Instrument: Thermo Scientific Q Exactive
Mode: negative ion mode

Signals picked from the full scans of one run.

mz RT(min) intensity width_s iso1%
321.051 7.55 1.6e5 14 -
154.014 7.56 5.3e5 16 8
134.036 7.57 1.4e5 46 -
109.040 7.57 1.3e5 43 -
389.290 7.58 3.7e5 136 -
87.045 7.58 2.5e5 157 -
317.161 7.59 8.9e4 15 -
151.062 7.61 1.7e5 26 -
255.822 7.61 8.3e4 11 -
257.819 7.61 7.9e4 10 -
280.042 7.62 3.0e5 18 -
156.998 7.62 8.4e4 99 -
119.947 7.64 4.1e5 80 -
282.039 7.65 1.1e5 18 -
115.040 7.65 4.3e5 125 -
101.024 7.66 5.2e5 4 -
267.090 7.66 1.0e5 71 -
261.066 7.66 7.0e5 28 -
121.944 7.66 1.4e5 79 -
305.066 7.66 1.0e5 20 -
140.964 7.67 8.2e4 15 -
187.861 7.68 8.2e4 17 -
139.984 7.69 3.4e5 15 -
370.974 7.69 1.0e5 17 -
303.083 7.70 1.7e5 17 -
634.316 7.70 8.3e4 20 46
328.080 7.70 8.9e4 11 -
390.294 7.70 8.8e4 67 -
245.052 7.71 1.3e5 45 -
186.103 7.71 3.2e5 277 -
86.024 7.71 9.6e4 101 -
226.016 7.74 1.8e5 13 -
244.065 7.74 1.5e5 17 -
73.011 7.74 1.4e5 16 -
241.125 7.74 1.0e5 11 -
99.990 7.74 8.6e4 9 -
116.017 7.74 1.0e5 15 -
83.025 7.76 4.6e5 98 -
191.082 7.79 1.6e5 16 -
309.042 7.79 9.7e4 16 -
632.300 7.80 2.3e5 9 -
273.066 7.81 2.2e5 15 -
633.303 7.81 9.2e4 10 -
110.975 7.83 2.5e5 11 -
80.965 7.84 4.2e5 11 -
140.962 7.84 8.6e4 12 -
266.089 7.84 4.5e5 18 -
336.061 7.85 1.1e5 13 -
135.050 7.87 1.5e5 22 -
214.015 7.88 7.9e4 17 -
319.139 7.89 9.3e4 18 -
141.070 7.90 8.8e4 10 -
303.146 7.91 3.8e5 9 -
325.159 7.91 9.1e4 17 -
141.071 7.91 8.4e4 5 -
235.072 7.92 2.5e5 9 13
140.964 7.92 8.8e4 6 -
89.051 7.99 1.1e5 6 -
88.997 8.01 1.1e5 5 -
254.015 8.05 3.0e5 68 8
141.070 8.07 8.9e4 10 -
106.041 8.08 1.1e5 2 -
211.946 8.09 8.8e4 34 -
111.020 8.11 1.9e5 19 -
435.151 8.11 1.4e5 13 -
155.009 8.12 2.1e5 11 -
157.036 8.14 3.5e5 17 5
375.130 8.15 1.1e5 14 -
187.042 8.16 8.8e4 15 -
73.029 8.17 7.3e5 115 -
255.088 8.17 1.1e5 14 22
89.051 8.19 2.4e5 6 -
171.027 8.19 1.0e5 22 -
103.006 8.21 1.5e5 4 -
140.963 8.21 9.4e4 2 -
632.300 8.21 1.7e5 12 40
103.073 8.24 1.5e5 3 -
141.070 8.24 9.4e4 6 -
185.043 8.28 1.4e5 18 -
176.002 8.29 2.0e5 13 -
278.000 8.29 9.5e4 46 -
103.074 8.31 1.5e5 6 -
141.071 8.31 8.3e4 10 -
88.998 8.32 1.9e5 6 -
103.007 8.32 1.7e5 7 -
140.963 8.32 9.9e4 7 -
88.997 8.36 1.4e5 2 -
103.073 8.37 1.4e5 3 -
89.051 8.37 1.3e5 4 -
103.007 8.38 1.2e5 4 -
140.964 8.38 8.9e4 8 -
103.074 8.38 1.2e5 3 -
89.052 8.38 1.1e5 3 -
141.071 8.38 8.8e4 4 -
103.006 8.41 1.1e5 4 -
88.997 8.41 1.1e5 4 -
129.019 8.41 1.1e5 22 -
162.042 8.46 5.0e5 26 -
180.041 8.46 9.3e4 19 -
214.021 8.49 1.6e5 16 -
140.963 8.49 9.9e4 3 -
140.964 8.52 8.2e4 4 -
235.072 8.53 1.2e5 7 12
141.070 8.55 1.0e5 10 -
141.071 8.60 8.7e4 4 -
164.139 8.61 2.8e5 3 -
130.051 8.65 1.4e5 11 -
101.024 8.65 4.6e5 65 7
164.137 8.65 3.4e5 2 -
164.003 8.66 3.7e5 6 11
117.019 8.67 2.0e5 79 -
119.035 8.67 1.5e5 16 -
141.070 8.68 1.0e5 2 -
218.003 8.68 8.6e4 2 -
106.041 8.70 1.2e5 3 -
140.963 8.71 1.1e5 5 -
164.005 8.72 3.3e5 2 9
129.092 8.72 1.6e5 87 -
221.104 8.72 8.0e4 116 -
218.203 8.73 3.1e5 3 -
101.060 8.73 2.9e5 2 -
141.069 8.73 9.2e4 2 -
164.003 8.73 3.5e5 6 -
157.077 8.73 7.9e4 14 -
144.103 8.74 2.1e5 22 -
88.040 8.74 3.2e5 4 -
219.077 8.74 2.4e5 10 -
336.136 8.74 9.5e4 11 -
218.001 8.75 4.6e5 4 9
257.080 8.77 8.7e4 11 -
276.061 8.78 2.7e5 10 18
267.073 8.78 1.4e5 26 17
115.076 8.78 2.6e5 4 -
72.009 8.78 8.1e4 9 -
303.029 8.79 4.1e5 9 16
445.199 8.79 2.1e5 7 28
364.123 8.79 1.0e5 9 26
303.080 8.79 7.2e5 10 -
300.106 8.79 3.4e5 10 -
143.107 8.79 3.0e5 100 -
459.195 8.79 1.2e5 6 26
321.080 8.79 8.8e4 10 -
88.040 8.80 4.1e5 4 -
322.077 8.80 3.4e5 10 11
346.015 8.80 1.2e5 10 -
141.070 8.80 1.1e5 6 -
278.058 8.80 9.6e4 9 -
240.085 8.80 8.2e4 10 -
146.082 8.81 5.7e5 10 -
164.139 8.81 4.1e5 5 -
405.164 8.81 8.5e4 7 28
244.099 8.81 7.9e4 10 -
220.107 8.81 4.4e5 10 -
116.050 8.81 1.8e5 8 -
212.056 8.81 8.2e4 13 -
201.124 8.83 1.6e5 9 -
218.001 8.83 4.4e5 5 10
227.201 8.83 1.0e5 108 -
280.950 8.83 9.4e4 3 -
267.094 8.84 4.3e5 10 -
140.963 8.84 1.2e5 6 -
218.203 8.84 3.2e5 2 9
281.248 8.84 8.8e4 8 -
124.984 8.85 5.6e5 12 -
115.076 8.85 2.7e5 3 -
181.073 8.86 1.2e5 9 -
127.001 8.86 1.4e5 83 13
101.060 8.88 2.8e5 4 -
144.012 8.88 1.6e5 53 -
119.035 8.90 1.5e5 9 -
141.070 8.90 1.2e5 7 -
194.045 8.90 2.2e5 9 -
72.009 8.90 8.9e4 4 -
218.002 8.91 9.1e4 2 -
119.947 8.93 2.6e5 8 -
261.041 8.93 1.2e5 19 -
116.050 8.93 2.6e5 12 -
225.064 8.95 9.0e4 19 -
199.037 8.95 1.5e5 10 -
141.071 8.96 8.9e4 3 -
202.988 8.96 8.1e4 7 -
203.175 8.98 8.9e4 10 -
119.035 8.99 1.7e5 5 -
164.136 8.99 4.3e5 2 -
115.076 8.99 2.6e5 9 -
285.085 8.99 1.9e5 20 19
140.963 8.99 1.2e5 3 -
242.150 8.99 1.1e5 9 -
72.009 8.99 9.4e4 3 -
202.990 9.00 8.9e4 5 -
288.060 9.00 9.7e4 17 -
164.137 9.02 6.4e5 2 -
105.989 9.03 5.8e5 129 -
87.008 9.04 1.2e5 1 -
72.009 9.04 9.5e4 3 -
390.143 9.04 1.0e5 16 23
83.025 9.05 3.2e5 1 -
119.947 9.05 2.7e5 24 -
130.039 9.05 2.7e5 2 -
158.061 9.05 2.1e5 22 -
